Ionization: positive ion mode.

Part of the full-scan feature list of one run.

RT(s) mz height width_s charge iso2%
489 327.225 7.5e3 4 1 -
489 491.368 7.5e3 5 1 -
489 721.474 6.2e3 3 1 -
489 822.529 6.0e3 7 1 -
489 670.417 5.0e3 13 1 -
489 567.369 4.6e3 2 - -
489 739.563 4.0e3 2 - -
489 511.217 3.7e3 4 - -
489 667.482 3.7e3 4 - -
489 874.554 3.6e3 8 - -
489 361.234 2.0e4 32 1 -
489 723.528 1.8e4 4 - -
489 563.231 8.5e3 3 - -
489 643.254 3.5e3 12 - -
489 626.394 7.5e3 9 - -
489 879.583 3.7e3 7 1 -
490 158.153 4.7e3 81 - -
490 421.233 4.2e3 20 - -
490 512.503 7.9e3 5 1 -
490 719.626 7.4e3 3 1 -
491 709.486 4.0e3 3 - -
491 357.138 8.9e3 48 - -
491 365.300 4.4e3 3 - -
491 517.386 3.6e3 11 - -
492 893.552 4.7e3 13 - -
492 701.556 3.9e3 11 - -
492 813.673 4.5e3 4 - -
492 494.564 1.2e4 4 1 -
492 169.024 4.9e3 19 - -
492 713.441 4.6e3 3 - -
493 351.287 5.6e3 3 - -
493 744.581 9.2e3 5 - -
493 496.373 7.6e3 3 - -
493 199.037 7.1e3 3 - -
493 568.377 3.6e3 2 - -
494 383.203 1.4e4 25 - -
494 230.138 3.8e3 5 - -
494 762.588 1.2e4 16 - -
494 752.523 4.2e3 3 - -
495 229.142 9.9e3 8 - -
495 471.330 4.7e3 10 - -
495 718.578 4.4e3 3 1 42
495 230.141 4.3e3 5 - -
495 194.153 2.0e4 149 - -
495 640.585 3.7e3 4 1 -
495 354.284 8.6e3 61 - -
495 568.568 4.2e3 3 1 -
496 280.095 5.1e3 2 - -
496 399.251 3.9e3 33 - -
496 218.148 3.8e3 2 - -
496 610.580 5.8e3 4 1 -
497 384.307 4.0e3 16 - -
497 311.313 5.8e3 10 - -
497 431.317 3.8e3 3 1 -
497 437.191 3.9e3 10 - -
497 336.326 6.4e3 5 - -
497 431.311 3.7e3 3 - -
498 472.362 8.3e3 27 - -
498 163.098 5.6e3 115 - -
498 218.151 4.1e3 3 - -
498 229.139 1.1e4 16 - -
498 568.428 5.6e3 4 1 -
498 189.113 5.4e3 162 - -
499 733.554 3.8e3 13 - -
499 428.334 9.4e3 25 - -
499 516.386 5.4e3 18 1 -
500 125.086 2.4e4 10 - -
500 166.104 9.0e3 2 - -
500 247.163 6.4e3 11 - -
500 177.113 3.6e3 41 - -
502 341.303 1.3e4 3 1 -
502 425.213 1.2e4 63 - -
502 312.090 6.7e3 4 1 22
502 626.391 3.6e3 9 - -
502 248.055 5.4e3 16 - -
502 744.582 5.4e3 10 - -
503 685.433 1.6e4 13 1 10
503 633.148 8.3e3 3 1 42
503 355.069 3.8e3 3 1 -
503 371.103 3.7e3 3 - -
504 143.958 4.0e3 13 - -
504 607.391 3.8e3 12 - -
504 663.452 2.3e4 15 - -
505 522.597 1.4e4 4 1 8
505 299.138 1.9e4 3 1 -
505 136.021 7.0e3 169 - -
505 585.271 6.6e3 3 1 -
505 584.261 6.9e3 3 - -
505 585.264 6.4e3 3 1 -
505 607.250 6.1e3 3 1 -
505 248.055 4.6e3 1 - -
506 820.604 3.7e3 5 1 -
506 218.151 4.1e3 3 - -
507 166.104 9.4e3 5 - -
507 776.581 6.4e3 3 1 -
508 732.559 2.0e4 5 1 -
508 737.515 6.4e3 4 1 -
508 280.098 5.4e3 5 - -
508 400.306 3.7e3 3 - -
508 220.023 6.4e3 26 - -
508 638.607 4.4e3 4 1 -
508 215.092 3.6e3 9 - -
508 567.379 6.4e3 3 1 18
508 218.148 4.0e3 6 - -
509 688.534 2.1e4 4 1 10
509 693.489 1.0e4 4 1 -
509 229.142 1.1e4 5 - -
510 649.462 1.9e4 4 1 9
510 209.199 2.1e4 1 - -
510 332.330 1.8e4 2 - -
510 312.324 1.2e4 2 - -
510 132.053 4.4e3 1 - -
511 788.611 1.3e4 10 - -
511 149.081 7.0e3 51 - -
511 471.330 4.9e3 14 - -
511 516.384 4.2e3 7 - -
511 556.456 2.2e4 3 1 8
511 584.486 9.6e3 4 1 -
511 512.432 8.4e3 2 1 -
511 427.304 7.5e3 77 - -
511 628.511 5.1e3 4 - -
511 579.377 4.6e3 3 1 -
511 229.139 1.2e4 15 - -
511 809.581 1.0e4 15 - -
511 230.141 4.8e3 26 - -
511 474.363 4.4e3 1 - -
512 271.154 4.2e3 3 - -
512 734.561 4.0e3 9 - -
512 540.462 1.1e4 4 1 -
512 582.371 4.0e3 4 - -
512 236.070 7.2e3 7 - -
513 406.263 6.8e3 19 - -
513 489.358 5.3e3 14 1 -
513 139.097 3.9e3 28 - -
513 190.106 4.4e3 24 - -
514 215.093 3.6e3 49 - -
514 217.104 1.4e4 71 - -
514 489.364 5.4e3 3 - -
515 495.252 4.1e3 4 - -
515 149.023 1.7e4 4 - -
515 429.239 1.0e4 4 1 -
515 121.028 6.2e3 4 - -
515 413.633 5.8e3 2 - -
515 167.033 4.9e3 4 - -
515 220.023 7.2e3 7 - -
516 393.295 6.6e3 3 1 -
516 247.167 6.5e3 24 - -
516 165.112 6.2e3 23 - -
517 218.148 3.7e3 8 - -
517 177.111 3.5e3 11 - -
518 550.627 8.9e3 5 1 11
518 162.102 6.5e3 67 - -
518 489.367 3.9e3 4 - -
518 306.129 3.6e3 30 - -
519 248.055 5.2e3 28 - -
519 401.339 4.0e3 3 1 -
519 234.040 2.5e4 148 - -
519 669.415 4.3e3 11 - -
520 427.303 4.5e3 16 - -
520 261.130 1.3e4 41 - -
520 784.568 7.3e3 7 - -
520 481.283 6.0e3 3 1 -
520 403.238 5.1e3 4 1 -
520 582.366 3.9e3 11 1 -
520 459.300 9.9e3 3 - -
520 504.360 6.7e3 4 1 -
520 235.043 4.1e3 11 - -
520 190.106 3.8e3 2 - -
521 236.070 6.3e3 25 - -
521 788.619 6.2e3 7 - -
522 229.139 1.1e4 14 - -
522 149.082 6.5e3 116 - -
523 190.107 4.0e3 62 - -
524 230.138 3.7e3 3 - -
524 220.023 7.0e3 9 - -
524 280.098 3.9e3 3 - -
525 280.095 4.2e3 4 - -
525 321.313 5.5e3 3 1 -
529 280.095 3.6e3 3 - -
529 164.120 4.4e3 5 - -
529 383.202 4.5e3 18 - -
530 312.325 1.7e4 4 1 3
531 520.508 5.2e3 9 1 -
531 441.297 1.2e4 7 - -
531 419.315 5.0e3 8 - -
532 560.502 3.6e3 6 - -
532 220.026 6.6e3 5 1 -
532 463.376 4.7e3 3 1 -
533 383.207 4.2e3 3 - -
533 165.114 6.3e3 3 - -
534 229.142 8.3e3 5 - -
535 217.107 1.3e4 3 - -
536 786.592 3.9e3 4 - -
536 444.331 4.7e3 68 - -
537 230.141 3.8e3 11 - -
539 220.023 6.6e3 2 - -
540 312.325 1.1e4 2 - -
540 310.310 9.0e3 1 - -
540 140.998 7.8e3 1 - -
540 316.928 7.5e3 2 - -
